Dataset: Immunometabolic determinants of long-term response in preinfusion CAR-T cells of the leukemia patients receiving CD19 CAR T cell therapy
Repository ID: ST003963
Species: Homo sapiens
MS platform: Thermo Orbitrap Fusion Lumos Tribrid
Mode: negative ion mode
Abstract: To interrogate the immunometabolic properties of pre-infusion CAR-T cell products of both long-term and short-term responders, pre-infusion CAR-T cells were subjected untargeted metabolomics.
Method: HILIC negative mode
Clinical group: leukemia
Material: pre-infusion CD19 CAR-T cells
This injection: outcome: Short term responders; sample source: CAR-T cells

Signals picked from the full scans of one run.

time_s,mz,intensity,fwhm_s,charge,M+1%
19,160.8421,4.0e4,37,-,-
19,219.8456,3.3e4,23,-,-
19,208.9307,3.0e4,5,-,-
19,202.1121,2.9e4,4,-,-
19,139.0641,2.8e4,11,-,-
20,208.9212,2.6e4,10,-,-
20,187.8612,9.4e4,37,-,-
20,177.9132,4.1e4,27,-,-
21,177.9032,1.0e5,31,-,-
21,155.8658,6.6e4,50,-,-
21,233.9785,2.9e4,29,-,-
21,213.8797,1.6e5,36,-,-
21,214.8798,1.2e5,37,-,-
21,158.9458,8.8e4,6,-,-
21,85.0067,6.7e4,4,-,-
21,215.8768,6.4e4,30,-,-
21,160.8684,3.2e4,47,-,-
22,92.9281,3.5e4,37,-,-
22,117.9325,3.0e4,9,-,-
23,213.1133,2.7e4,4,-,-
23,199.8058,2.6e4,9,-,-
24,232.9754,2.6e5,31,-,-
24,122.0248,8.6e4,54,-,-
24,114.9899,4.2e4,51,-,-
24,158.8711,3.7e4,47,-,-
25,115.0037,2.0e5,44,-,-
25,153.8687,9.8e4,50,-,-
25,221.8420,2.7e4,13,-,-
25,135.9481,5.7e4,7,-,-
25,272.8833,3.1e4,8,-,-
25,128.9831,2.7e4,15,-,-
26,248.9791,3.9e4,7,-,-
26,127.0036,3.5e4,5,-,-
26,241.8987,3.4e4,33,-,-
26,116.9339,2.9e5,12,-,-
26,112.9889,1.5e5,4,-,-
26,113.9942,1.5e5,2,-,-
26,85.0068,6.2e4,5,-,-
26,288.0184,4.7e4,44,-,-
26,317.8304,3.8e4,31,-,-
27,112.9899,1.4e5,8,-,-
27,121.9441,4.9e4,42,-,-
27,243.1794,4.1e4,27,-,-
27,127.0037,4.0e4,27,-,-
27,243.1601,3.8e4,7,-,-
27,202.1098,3.4e4,7,-,-
28,109.9421,2.5e5,59,-,-
28,202.0379,4.3e4,4,-,-
28,168.9995,3.9e4,31,-,-
28,135.9406,3.1e4,4,-,-
28,242.1035,3.4e4,36,-,-
29,118.0047,7.2e4,36,-,-
29,202.0531,6.7e4,6,-,-
29,197.0934,3.8e4,48,-,-
29,372.9719,6.1e4,42,-,-
29,286.8885,2.6e4,20,-,-
30,287.9791,9.6e4,20,-,-
30,116.9238,5.6e4,4,-,-
31,158.9315,4.4e4,6,-,-
31,116.0100,6.3e4,36,-,-
31,97.0407,4.4e4,53,-,-
31,142.0145,2.6e4,14,-,-
32,186.9335,9.5e4,43,-,-
32,278.9872,3.2e4,44,-,-
33,202.1103,2.7e4,3,-,-
34,111.0201,2.7e5,27,-,-
34,113.9943,1.6e5,11,-,-
34,288.0130,1.1e5,50,-,-
34,156.0014,6.5e4,52,-,-
35,118.9269,2.0e5,4,-,-
35,265.0748,9.7e4,52,-,-
35,158.9448,9.3e4,12,-,-
35,159.0663,8.2e4,51,-,-
35,161.0105,6.9e4,37,-,-
35,141.9377,6.7e4,47,-,-
35,135.9488,6.4e4,9,-,-
35,291.9698,6.2e4,45,-,-
35,116.9310,6.2e4,3,-,-
35,323.9610,5.2e4,44,-,-
35,269.9155,4.9e4,38,-,-
35,201.3522,4.4e4,9,-,-
35,144.0667,3.0e4,34,-,-
35,302.0549,2.9e4,44,-,-
35,197.9939,2.8e4,19,-,-
35,180.0339,2.7e4,42,-,-
35,183.8638,2.7e4,11,-,-
36,116.9339,2.8e5,8,-,-
36,112.9891,1.6e5,5,-,-
36,85.0067,5.3e4,6,-,-
36,186.0775,3.3e4,44,-,-
36,187.0611,2.9e4,42,-,-
36,197.9636,2.8e4,41,-,-
37,144.9648,5.6e4,4,-,-
37,79.9573,2.7e4,5,-,-
37,160.9115,1.5e5,53,-,-
37,228.1604,1.2e5,51,-,-
37,269.2122,6.5e4,52,-,-
37,268.9632,3.8e4,25,-,-
37,231.9435,2.9e4,35,-,-
38,202.0612,3.0e5,5,-,-
38,139.9381,2.5e5,37,-,-
38,105.9605,2.4e5,3,-,-
38,184.9380,2.3e5,43,-,-
38,111.9376,1.0e5,46,-,-
38,138.9409,8.3e4,53,-,-
38,162.9560,6.6e4,45,-,-
38,280.9523,5.7e4,5,-,-
38,297.2435,5.3e4,52,-,-
38,187.1342,3.2e4,29,-,-
38,255.1967,3.1e4,42,-,-
38,89.8136,2.9e4,12,-,-
38,253.0831,6.4e4,3,-,-
38,171.0776,5.1e4,51,-,-
39,85.9996,6.6e4,37,-,-
39,116.0098,6.0e4,3,-,-
39,116.9238,4.3e4,5,-,-
39,214.1445,3.9e4,42,-,-
39,235.1211,2.9e4,35,-,-
39,210.9995,6.8e4,9,-,-
39,474.9642,5.6e4,39,-,-
39,201.0772,3.8e4,49,-,-
39,193.8804,3.6e4,41,-,-
39,227.1285,2.8e4,38,-,-
39,425.1237,2.6e4,14,-,-
40,138.9378,3.0e4,37,-,-
40,241.1443,2.7e4,15,-,-
40,163.0400,2.7e4,12,-,-
41,112.9899,1.3e5,7,-,-
41,112.9909,1.0e5,4,-,-
41,341.1794,6.2e4,3,-,-
41,136.0404,3.7e4,27,-,-
42,123.9021,2.5e5,3,-,-
42,113.9943,1.4e5,5,-,-
42,217.0117,3.9e4,39,-,-
42,441.2034,3.1e4,2,-,-
42,277.1840,3.8e4,25,-,-
42,202.1121,3.4e4,5,-,-
42,327.1638,3.1e4,3,-,-
42,243.1231,2.7e4,4,-,-
42,229.1441,2.7e4,19,-,-
43,249.0227,1.5e5,3,-,-
43,136.9912,7.0e4,52,-,-
43,158.9468,6.2e4,10,-,-
43,135.9513,4.8e4,7,-,-
43,112.9827,4.5e4,7,-,-
43,158.9463,7.9e4,16,-,-
43,135.9505,6.1e4,13,-,-
43,135.9480,6.0e4,5,-,-
43,124.9840,3.3e4,35,-,-
43,158.9489,2.9e4,3,-,-
43,317.8304,2.7e4,4,-,-
44,136.9422,5.7e4,49,-,-
45,100.0040,2.7e5,4,-,-
45,381.2463,8.1e4,10,-,-
45,224.0565,8.0e4,3,-,-
45,185.0819,5.7e4,52,-,-
45,241.1080,3.8e4,45,-,-
45,271.2277,2.7e4,27,-,-
45,195.1389,2.6e4,5,-,-
45,149.9052,2.6e4,27,-,-
45,117.9325,2.6e4,6,-,-
46,123.9021,2.9e5,9,-,-
46,395.2620,3.9e4,8,-,-
46,80.9743,2.8e4,22,-,-
46,321.2104,1.9e5,3,-,-
46,116.0099,7.2e4,13,-,-
46,364.1414,5.9e4,3,-,-
47,351.2210,2.5e5,4,1,17
47,379.0886,9.1e4,4,-,-
47,367.2311,7.3e4,4,-,-
47,361.1665,3.0e4,2,-,-
47,96.9600,1.5e5,2,-,-
47,113.9943,1.3e5,7,-,-
47,79.9571,7.8e4,4,-,-
47,291.1633,4.7e4,2,-,-
47,139.0037,2.9e4,5,-,-
47,149.0610,2.9e4,6,-,-
48,114.0196,1.7e5,5,-,-
48,350.1251,3.2e4,4,-,-
49,277.1476,2.6e5,4,-,-
49,365.0730,8.0e4,3,-,-
49,168.9895,5.5e4,4,-,-
49,208.9837,3.9e4,9,-,-
49,79.9558,3.4e4,5,-,-
49,96.9600,2.1e5,2,-,-
49,251.1321,2.0e5,3,-,-
49,197.8083,1.2e5,8,-,-
49,395.2467,1.2e5,4,-,-
49,321.1740,1.0e5,4,-,-
49,287.0033,9.3e4,32,-,-
49,195.8109,8.7e4,9,-,-
49,698.2874,8.4e4,4,-,-
49,295.1583,7.6e4,3,-,-
49,259.8160,6.6e4,10,-,-
49,217.0117,4.5e4,4,-,-
49,161.0456,3.8e4,51,-,-
49,173.1184,3.5e4,50,-,-
49,201.1138,3.1e4,49,-,-
50,399.1235,2.4e5,4,2,41
50,255.8221,1.7e5,9,-,-
